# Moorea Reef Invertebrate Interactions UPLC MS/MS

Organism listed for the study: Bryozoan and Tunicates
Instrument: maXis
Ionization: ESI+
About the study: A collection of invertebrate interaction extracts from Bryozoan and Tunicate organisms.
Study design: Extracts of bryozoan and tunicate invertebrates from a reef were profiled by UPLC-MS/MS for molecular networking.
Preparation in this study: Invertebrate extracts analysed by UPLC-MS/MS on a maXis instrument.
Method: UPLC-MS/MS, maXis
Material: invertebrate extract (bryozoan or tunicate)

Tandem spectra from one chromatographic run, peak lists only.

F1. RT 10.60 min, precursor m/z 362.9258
361.2288/44,305.2231/29,299.1930/43,295.1574/21,275.1331/27,268.3007/36,249.1438/41,205.0913/45,177.0005/43,162.0109/24,158.9585/72,133.1016/42,90.9749/100

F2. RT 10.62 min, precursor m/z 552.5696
552.5710/39,550.6293/6,549.4534/5,548.2000/6,520.5576/9,460.9630/7,449.2945/5,419.2040/6,315.3480/6,313.3379/5,313.3027/7,312.3042/11,312.0612/5,311.2925/32,310.3034/5,300.2983/6,297.6811/6,296.3274/5,287.3437/6,287.3114/8,286.3106/37,284.3005/6,283.2620/10,277.2618/5,270.3112/6,269.3018/23,268.2981/100,268.2615/6,267.2721/4,265.1757/5,240.2613/5,222.1106/6,219.0179/6,184.1362/6,177.9889/8,165.0886/6

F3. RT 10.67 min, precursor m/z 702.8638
700.6385/16,699.6297/9,699.5687/10,699.5192/8,699.4719/10,646.3713/21,645.3687/28,639.4056/9,636.5772/9,634.4161/9,632.5539/8,632.4188/11,583.4326/8,576.4443/10,563.5629/8,561.5142/9,541.4908/9,520.3735/9,497.2606/8,474.3260/10,430.9088/22,428.9023/9,390.8006/12,365.9500/9,363.9249/8,362.9296/63,360.9109/8,337.2828/11,273.1864/9,271.9419/10,228.1526/17,226.9506/100,221.1185/9,184.0682/9,158.9634/16,100.9770/8

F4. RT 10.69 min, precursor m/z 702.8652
700.5018/6,699.6186/6,699.4871/6,698.0675/8,669.5977/6,657.5779/8,646.3704/16,645.3666/11,644.1011/8,629.5356/6,601.5090/6,585.4902/6,509.4960/6,504.4087/6,497.2763/7,493.2941/6,486.8173/8,433.2876/7,417.2955/6,396.3323/7,362.9251/25,355.0700/7,353.3145/7,353.1986/6,339.2836/6,324.2536/6,323.1800/8,298.9379/6,295.1500/6,294.9357/24,226.9492/100,211.0583/9,158.9693/6,150.1793/10,127.0720/6,71.9484/7

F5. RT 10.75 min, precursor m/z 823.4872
819.5804/11,815.9232/9,805.5609/14,804.5507/11,787.5349/8,784.4457/10,747.6204/8,710.6143/10,620.6589/11,619.5297/13,610.2624/10,593.3657/12,590.4044/8,583.5569/11,554.3022/9,541.3884/9,502.8953/9,420.9030/10,412.8420/11,363.9434/9,362.9537/10,331.2425/9,261.1837/12,227.9557/19,226.9506/100,224.7651/10,223.1281/8,216.0809/13,211.8681/10,195.0037/8,193.1528/9,184.0717/37,164.0319/10,164.0116/10,158.9633/92,96.0889/9

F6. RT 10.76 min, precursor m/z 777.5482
777.5461/100,775.7141/19,775.5294/63,775.2101/11,774.6298/11,766.2648/14,731.5891/12,722.5790/12,715.5867/19,665.4207/12,641.5400/12,641.3133/14,621.5273/12,621.1207/13,620.5138/13,619.5281/14,595.5197/15,514.8756/11,507.1333/12,453.2743/10,433.2881/11,433.1514/11,379.9115/11,341.1629/13,335.2805/17,267.0832/11,254.1223/11,251.1537/16,238.2307/10,230.2463/12,226.9505/20,184.0734/24,183.2222/14,158.9670/13,147.0854/12,145.9996/17

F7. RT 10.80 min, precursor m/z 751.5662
751.5660/26,748.7695/6,748.5073/6,712.7166/5,687.4257/5,679.4442/5,633.3598/6,628.1692/7,622.5344/6,620.5317/23,619.5244/100,618.7487/7,618.6448/5,618.5953/5,613.5696/6,612.5256/6,588.2904/6,563.5607/9,539.3456/5,481.2561/5,419.1875/5,404.3436/5,362.2763/5,361.2776/7,359.2617/5,315.1147/5,301.2157/6,300.7430/7,237.1146/5,226.9565/5,184.0703/8,164.0042/5,159.9641/7,158.9670/7,157.0818/7,135.0500/8

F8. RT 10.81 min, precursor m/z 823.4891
821.7972/14,805.6050/14,804.5472/31,782.5308/15,779.4126/15,766.5007/16,763.5301/14,757.5732/15,739.5395/14,692.5972/13,691.5037/14,664.6249/14,620.5175/13,619.5942/20,592.4313/13,583.8790/17,541.2405/16,507.2358/14,502.9089/17,499.9160/15,480.2917/17,440.3336/17,440.3044/15,434.8913/18,430.9185/16,417.3158/18,362.9273/14,298.9207/18,227.9509/26,226.9477/100,195.0010/16,184.0718/20,163.1061/15,161.0197/17,158.9629/48,125.1178/16

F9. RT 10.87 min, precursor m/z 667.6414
667.6442/100,664.6187/19,658.5223/21,630.3547/18,620.3425/18,585.1153/33,582.3522/21,511.5681/28,499.8897/21,494.5012/22,430.9114/52,429.9079/27,383.4630/26,383.3712/36,382.3608/33,362.9317/43,358.3686/26,357.3549/19,356.3500/26,336.1478/20,321.1739/22,312.2928/29,311.3243/23,311.2884/18,298.9037/22,294.9453/28,283.2651/29,282.7864/27,243.9314/23,241.0740/35,240.0515/24,239.0510/19,226.9483/33,202.1592/25,171.0419/19,134.1038/30

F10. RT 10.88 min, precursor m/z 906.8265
903.6439/12,843.0637/13,834.4692/13,784.5851/13,766.4913/14,655.8753/13,621.4521/20,619.5226/16,591.1151/12,584.3212/14,568.8741/14,567.8896/17,566.8848/32,498.8949/63,433.9336/14,431.9201/17,431.0175/13,430.9131/100,427.1489/14,380.2212/12,363.9354/14,362.9251/62,347.0022/13,329.2401/15,327.1179/13,296.2033/15,264.9290/12,260.1177/14,231.1281/11,228.9501/13,226.9504/61,193.0754/12,167.1750/17,158.9668/25,106.9548/18,97.9972/13

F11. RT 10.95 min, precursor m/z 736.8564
734.5775/29,734.4913/45,733.5159/27,716.4752/22,702.8793/30,701.4352/29,673.5412/22,667.7825/23,634.9471/24,597.5300/23,597.5153/27,596.5148/34,532.9714/25,521.4130/24,498.9020/47,467.2354/31,431.9227/29,430.9189/100,397.0456/22,378.2677/48,362.9286/56,361.2695/29,359.4085/24,308.9521/27,295.9435/24,286.2385/39,226.9713/36,226.9476/80,184.0739/39,158.9626/39

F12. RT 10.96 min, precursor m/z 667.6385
667.6354/100,665.4643/19,664.6047/27,664.5381/19,649.5139/17,636.3914/17,598.5131/28,596.5391/21,570.8611/19,551.6041/19,519.3168/21,491.4275/22,463.1558/16,434.8833/17,431.9433/23,430.9066/33,394.8767/26,364.9249/17,362.9223/26,356.3532/19,329.2368/18,313.2953/16,311.2986/16,311.0041/17,306.9486/17,302.2312/17,227.9522/17,226.9491/27,225.2307/18,218.9117/17,209.8668/17,197.2294/17,191.1761/25,158.9628/39,135.1191/18,123.0397/19

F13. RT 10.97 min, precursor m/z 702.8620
700.6622/7,699.9772/5,699.6370/5,699.5867/5,698.7253/5,643.3297/5,592.4205/6,591.3771/6,582.1508/5,564.5396/7,519.3687/5,497.1454/7,463.2925/5,462.2943/5,457.4124/7,435.2890/9,434.2925/9,430.9120/7,429.3886/6,362.9737/6,362.9258/37,322.1916/6,309.1935/5,304.1568/10,294.9384/20,274.8130/5,245.0635/5,227.9533/10,226.9508/100,225.2518/7,219.2092/5,191.0305/5,190.1288/5,183.8905/5,158.9663/13,62.0098/5

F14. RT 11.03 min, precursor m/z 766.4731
766.4732/75,764.6394/9,764.5728/11,763.5859/9,763.4980/11,719.5081/10,711.6019/9,705.4992/9,704.4847/9,703.5118/27,644.5916/9,623.5322/9,622.8619/9,597.8762/9,585.5109/9,583.5049/9,498.9254/13,498.8907/11,494.4881/10,438.0499/11,430.9118/43,362.9243/63,352.9075/9,342.0483/11,294.9384/32,257.0732/9,227.9584/9,226.9510/100,211.9930/11,207.9915/12,185.0706/13,184.0737/61,178.0763/10,158.9649/9

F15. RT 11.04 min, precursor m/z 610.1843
608.5870/20,607.4706/19,607.3187/19,575.3179/23,521.2950/18,489.0584/19,419.0011/32,374.0787/24,371.0932/21,357.0711/33,356.0658/38,355.1416/22,355.0673/100,351.2988/20,328.3208/42,326.3309/32,320.8610/20,299.1067/23,299.0562/53,298.9175/20,297.2726/23,285.0050/39,283.2549/36,282.0544/19,281.0557/42,279.1591/20,278.2821/20,270.9747/21,267.9941/22,253.1055/20,239.0921/45,226.9478/22,221.0822/18,200.9524/67,197.1122/25,135.0067/26

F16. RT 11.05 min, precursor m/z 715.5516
713.7787/33,656.4874/30,648.5611/47,647.5645/100,647.1086/35,645.5360/48,644.6166/36,599.1558/30,573.4922/29,507.1467/29,474.9326/30,467.0121/35,434.8917/29,413.2225/29,378.2747/47,375.9019/33,355.1978/36,354.3212/38,340.2885/77,339.2813/50,336.1041/29,312.2612/32,309.1375/28,308.2673/31,266.7746/39,263.2034/33,252.1223/30,242.9239/68,226.9483/50,184.0721/74,169.1043/33,164.0143/30,158.9624/40,136.0480/40,123.0376/29,121.1038/32

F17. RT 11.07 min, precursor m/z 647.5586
647.5596/100,645.5962/27,645.5002/27,645.4143/29,644.9950/26,644.8939/32,644.6465/23,626.3907/23,608.2744/22,606.4118/23,606.2894/23,605.3934/31,591.4055/26,558.3135/24,538.3156/25,515.4304/26,447.9078/26,442.2347/27,375.2271/39,372.0399/29,363.1889/25,342.3055/22,338.3391/35,311.2496/32,308.9065/28,306.9311/21,293.1307/29,279.2553/32,279.1689/28,243.9405/22,242.9227/59,226.9501/35,174.9501/23,167.0645/29,158.9568/32,95.0913/21

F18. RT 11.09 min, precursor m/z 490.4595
490.4573/100,488.5089/9,488.4254/14,488.3683/10,487.4106/12,487.2876/19,487.2437/12,486.6863/9,456.7662/19,450.6528/10,447.4411/18,431.2371/9,418.2514/8,401.2899/18,389.2257/12,381.2891/15,298.9073/12,286.8953/17,247.1228/21,241.9165/12,235.1646/14,226.9655/22,214.0017/13,159.9692/17,158.9896/17,158.9595/18,151.1438/10

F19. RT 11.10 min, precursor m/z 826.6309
826.6333/100,824.7545/16,823.6411/26,778.2924/16,770.5379/15,767.5004/16,766.4412/25,691.4105/16,647.5542/18,629.2021/19,543.5016/16,530.3118/18,498.8988/21,490.4892/16,484.9634/18,464.3040/15,431.9106/17,430.9093/19,430.8737/18,422.9096/18,420.8799/23,417.9139/17,368.1985/20,362.9211/30,361.2398/24,361.1983/21,352.8777/19,338.9727/23,337.2574/18,325.0962/15,307.0813/22,294.9352/16,277.6924/22,256.2638/16,226.9498/41,184.0740/17

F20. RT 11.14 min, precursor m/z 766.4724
766.4753/55,764.6304/12,704.8530/13,701.5144/15,663.5594/14,632.3639/11,585.4921/14,573.4684/11,566.8904/20,563.5380/11,531.1181/13,505.4237/13,499.8942/11,498.9210/19,495.2712/12,430.9146/40,423.1649/11,422.8767/12,420.8913/15,390.3054/14,367.0353/13,362.9248/71,354.8994/15,298.2852/14,294.9441/16,279.1558/12,270.8312/11,228.8180/11,226.9492/78,216.9224/16,207.9982/11,185.0759/17,184.0722/100,167.9785/13,158.9670/40,100.0139/15

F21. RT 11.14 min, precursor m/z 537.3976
537.3961/100,535.4707/20,535.4034/12,535.3596/22,535.3067/14,535.2147/14,534.4695/15,534.2396/16,525.9237/11,478.5023/16,475.3749/27,469.3834/27,450.8595/29,401.2260/12,361.1603/27,334.3925/33,311.2990/20,301.2329/20,301.2087/21,284.2852/29,274.2691/20,266.9781/15,265.9598/26,257.2677/26,256.2670/41,243.9376/22,230.9228/21,226.9512/29,223.0986/26,179.1821/27,161.1839/10,158.9675/26,125.1313/24

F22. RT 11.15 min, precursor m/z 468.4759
450.4711/21,429.3349/21,336.2208/21,317.1339/26,313.0244/7,296.1797/23,287.3131/13,286.3160/25,286.0267/23,284.2534/19,283.2603/52,232.2546/28,231.2645/34,230.8443/17,230.2443/100,230.2010/26,228.2347/20,226.9444/21,223.0986/30,221.1452/3,213.2371/15,212.2344/53,204.0812/23,202.2209/61,189.0480/25,184.2008/26,173.0926/19,172.1179/19,158.9594/12,116.0555/26,107.9507/19,68.0270/37

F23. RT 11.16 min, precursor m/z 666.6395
666.6360/97,664.4468/53,663.5845/20,663.4518/27,662.6626/20,646.4657/21,609.3857/33,608.3911/76,607.4072/25,598.5151/20,552.3307/100,551.3237/71,530.4441/22,525.3305/20,524.8702/20,513.8196/20,497.2717/28,496.2655/35,495.2601/79,472.1190/21,439.1978/56,430.9195/41,385.1511/29,382.3699/34,312.3207/22,311.2960/45,308.8820/23,305.2052/25,296.9947/20,294.9383/20,265.1105/22,259.9182/35,240.7729/24,226.9507/52,217.0821/22,158.9677/24

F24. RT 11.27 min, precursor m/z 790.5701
790.5710/46,788.6580/29,788.5281/38,787.5803/40,787.5413/32,735.5159/33,734.5399/38,733.4908/49,732.4992/45,731.4952/100,729.4829/49,608.5004/33,561.3727/31,542.9265/30,524.2782/51,481.2515/33,474.9586/35,474.8849/43,462.5097/37,447.9109/35,441.9756/27,434.8863/33,383.1748/35,362.9203/48,311.9185/32,310.9972/39,294.9521/42,266.0992/33,244.9171/33,226.9486/99,221.1126/36,184.0701/93,146.9882/33,130.1568/32,125.1068/35,123.1015/30

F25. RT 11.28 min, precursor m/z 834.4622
832.7476/14,832.6502/14,832.5875/13,790.5505/12,771.5594/12,768.4764/21,767.5923/12,767.4769/38,766.5685/13,766.4694/17,701.4671/12,634.8692/12,566.8861/22,499.2210/14,498.9019/31,493.1179/14,435.2693/13,432.2164/15,431.9133/24,431.0635/13,430.9121/100,379.9076/13,362.9258/52,359.2933/13,358.1654/14,304.0321/17,294.9365/27,274.2428/12,265.9890/11,226.9482/79,197.0787/12,189.2231/14,175.1160/14,174.0753/11,170.1587/11,158.9645/12

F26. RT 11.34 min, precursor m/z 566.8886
565.3663/5,564.3702/3,563.2543/4,553.5394/4,549.5317/3,524.4783/3,390.3129/3,383.2407/4,362.9272/3,360.2157/3,347.2987/4,313.3279/6,312.3272/4,312.2972/7,291.3252/4,285.3339/4,285.3011/4,284.2905/22,283.2651/5,282.3182/7,263.1225/4,234.1345/4,227.9529/6,226.9496/100,219.1059/3,205.7979/3,173.2050/4,173.1291/4,158.9637/51,158.9142/4,153.1234/3,115.1102/3,114.1074/3,113.9268/5,96.9663/3,82.9839/5

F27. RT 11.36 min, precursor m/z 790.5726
790.5687/71,788.7134/27,788.6743/26,757.4418/30,732.4954/35,732.3309/29,731.5215/100,731.4269/30,726.6581/41,723.6533/27,722.4767/25,614.2195/27,605.4766/32,586.5254/24,570.8465/27,515.8865/26,510.4033/32,502.9044/32,457.4332/28,434.3979/28,420.8990/35,364.2434/30,362.9192/28,294.2896/45,270.9796/35,257.2324/28,243.9419/69,237.1480/37,226.9479/62,216.9121/29,201.7803/27,185.1358/33,184.0735/49,158.9658/35,129.1002/47,125.1089/39

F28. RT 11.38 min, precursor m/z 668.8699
666.6342/100,666.4390/28,665.4048/23,665.3330/19,655.3664/24,640.5878/19,629.3861/18,624.8386/24,597.5159/21,566.8856/18,561.4150/25,500.1519/21,499.9028/22,498.9027/19,474.9497/21,467.1537/23,447.9163/29,430.9140/29,399.2680/32,397.2278/24,364.2663/23,362.9319/61,353.1576/18,352.8923/17,326.9274/23,325.0636/23,317.3215/28,297.2862/26,294.9281/41,293.1341/17,226.9535/70,223.2619/21,158.9644/24,147.8921/24,92.9392/32

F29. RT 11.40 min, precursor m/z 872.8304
870.8663/17,869.7867/21,869.7104/21,839.0502/18,838.8458/18,810.6437/19,806.8201/17,802.5762/20,774.8226/18,710.0005/28,702.8691/18,702.2734/20,626.8444/17,624.8789/17,566.9097/20,498.9099/23,465.2216/24,430.9053/34,381.3046/21,378.9004/24,374.2879/27,364.9350/24,362.9209/25,351.1834/19,342.7770/23,279.1211/17,277.1788/18,277.1391/19,277.0994/23,276.0178/29,265.9664/29,253.1941/16,246.1389/21,229.1491/19,226.9805/20,226.9525/100

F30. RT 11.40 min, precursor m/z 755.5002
753.7357/24,753.6795/46,753.5633/31,717.4769/39,716.6141/23,708.4327/23,690.4379/29,687.4338/23,685.4232/49,675.9285/27,644.1573/29,620.5948/32,620.5358/54,620.3973/28,619.5262/100,543.4599/26,427.2646/22,420.7282/25,417.2757/23,404.9438/29,396.3763/24,392.2884/23,364.2514/39,361.2597/35,359.2523/27,307.1440/26,279.2024/34,270.9702/47,229.0046/27,226.9495/80,216.9153/22,195.0068/30,184.0905/26,184.0686/40,168.0791/34,158.9683/51

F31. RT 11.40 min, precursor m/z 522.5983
522.5966/100,520.3420/19,520.3057/21,520.2286/29,519.5529/34,503.5386/9,481.9633/18,417.3570/19,386.1748/33,375.2120/42,323.0231/34,321.2774/29,317.2154/42,311.2920/42,256.0664/33,246.0796/19,240.2272/40,226.9475/36,193.0757/30,181.9489/57,181.0828/32,90.9767/41

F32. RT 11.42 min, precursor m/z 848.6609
809.0474/43,787.8618/51,766.5070/47,756.6012/78,717.4661/52,593.4586/48,574.1450/46,512.9638/55,501.3695/60,500.3586/95,453.1430/45,422.8686/56,392.2647/43,375.2890/42,362.9248/92,332.2609/46,319.2165/46,295.1161/49,294.9590/41,273.1635/46,265.2079/48,263.1841/58,244.9171/56,241.1807/42,226.9525/100,211.1539/55,184.1279/59,175.1502/54,158.9649/43,158.1030/42,146.9745/47,145.0984/52,142.0469/41,133.1037/51,121.0972/46,78.1044/60

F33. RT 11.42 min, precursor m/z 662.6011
662.6033/100,659.6407/24,647.0226/22,600.4613/27,571.4650/24,558.5443/20,552.3380/25,532.7053/25,527.4117/25,509.2272/25,509.1464/33,488.8913/22,474.0965/29,465.3373/23,456.1159/29,439.1995/24,435.3149/31,422.8842/19,404.9037/22,382.3694/22,356.3533/24,355.1604/24,347.2583/21,346.4286/33,320.3404/24,298.9107/33,273.1799/20,270.9851/27,263.1647/28,242.9260/21,226.9602/33,216.9153/24,203.1786/29,177.1591/26,174.0438/30,158.9595/30

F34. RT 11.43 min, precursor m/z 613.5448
613.5452/85,611.4677/36,610.3336/44,594.5202/34,583.3943/41,557.4833/40,555.4602/36,550.8152/44,545.4368/32,531.4895/46,510.4352/32,499.3385/46,473.4255/43,461.8855/33,434.8959/34,431.0139/57,379.1094/42,374.2917/43,374.1978/31,362.9277/57,341.1733/32,329.2477/32,328.3328/38,312.3261/100,311.2940/41,301.2087/46,283.2617/32,271.0997/46,270.9753/35,251.9550/32,251.2956/44,216.9270/39,208.0355/46,203.1078/36,202.9774/38,135.0032/52

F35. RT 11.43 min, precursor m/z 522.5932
522.5927/100,520.4780/9,519.3433/11,485.2743/8,459.2561/12,431.3402/10,422.2635/12,399.1331/10,385.1787/8,329.2333/10,279.1525/9,275.1691/7,256.0695/10,249.1813/9,233.8001/6,226.9864/16,226.9524/13,221.1245/10,160.1125/8,135.0521/15

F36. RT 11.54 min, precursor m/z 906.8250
854.7122/11,840.6521/21,808.7417/11,774.5565/13,768.5842/11,767.4719/24,702.8565/11,636.8832/12,635.8848/11,632.4088/13,592.8287/11,568.8918/12,567.0414/11,566.8871/41,533.4766/13,513.2249/12,500.9021/11,499.9184/26,498.9031/100,432.9140/14,431.9167/12,430.9108/99,430.8404/12,420.8911/12,407.2121/11,362.9230/83,294.9380/13,281.0098/15,276.0837/12,238.0526/13,230.9863/13,227.9552/26,226.9510/73,199.8301/11,198.9510/12,158.9619/11

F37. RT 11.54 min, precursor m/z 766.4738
766.4760/67,763.5926/17,706.5037/11,704.3994/12,700.4347/12,695.0915/12,691.5512/9,685.4399/8,561.5377/9,531.3517/13,495.3419/8,493.3297/10,490.8854/11,431.0262/10,430.9642/16,430.9159/50,425.1456/9,375.2966/9,362.9262/64,338.9725/9,336.9286/11,325.0673/10,294.9399/19,270.3273/11,242.9228/10,227.9432/12,226.9513/100,226.8455/11,185.0815/9,184.0747/42,164.0015/12,158.9654/11,158.9243/12,146.9845/11,128.8924/10,66.0388/9

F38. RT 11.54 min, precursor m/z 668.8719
667.3304/19,666.6404/55,666.5342/25,666.3802/18,665.5292/18,651.3401/18,634.4110/24,593.2598/18,569.8873/23,566.8802/23,556.8297/19,511.5951/19,502.1824/21,499.9118/15,498.9011/27,491.4143/18,474.9152/19,469.9264/16,465.2231/22,447.8827/19,430.9120/37,423.9448/22,393.3509/20,379.2138/19,362.9264/46,336.9286/21,326.9922/16,313.0243/26,312.2963/17,311.2953/21,261.1418/19,226.9507/100,219.8161/23,191.0688/21,186.1196/25,158.9630/21

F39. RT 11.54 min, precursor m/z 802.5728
802.5681/47,799.6863/22,799.4919/21,765.5049/23,745.5227/23,744.4938/33,743.4933/28,733.5210/25,702.8635/22,665.5577/24,620.5258/21,566.8733/39,548.4089/21,498.9003/35,488.8697/22,430.9186/53,396.9227/20,392.3040/22,364.3309/22,363.9438/25,362.9309/76,324.1714/28,270.9850/32,257.2580/28,256.2599/28,251.1788/21,234.8870/22,227.9527/23,226.9858/22,226.9502/100,211.2377/28,184.1036/24,158.9669/49,137.1054/21,123.1170/22,94.0682/20

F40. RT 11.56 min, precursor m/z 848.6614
845.6499/32,782.6017/35,782.4781/40,756.6160/42,736.1742/36,634.8871/33,632.5789/33,592.4146/37,505.0212/43,500.3647/55,457.3655/30,440.3410/34,430.9437/36,395.2844/30,362.9352/36,344.2465/36,317.2224/34,314.2219/35,306.2278/41,277.1456/35,267.2056/41,265.1967/35,264.9876/35,256.2605/31,253.1882/30,241.1961/30,226.9553/59,211.1423/32,189.1594/36,175.1469/49,158.9640/100,146.9817/30,135.1099/35,121.1125/33,119.0811/33,93.0716/33
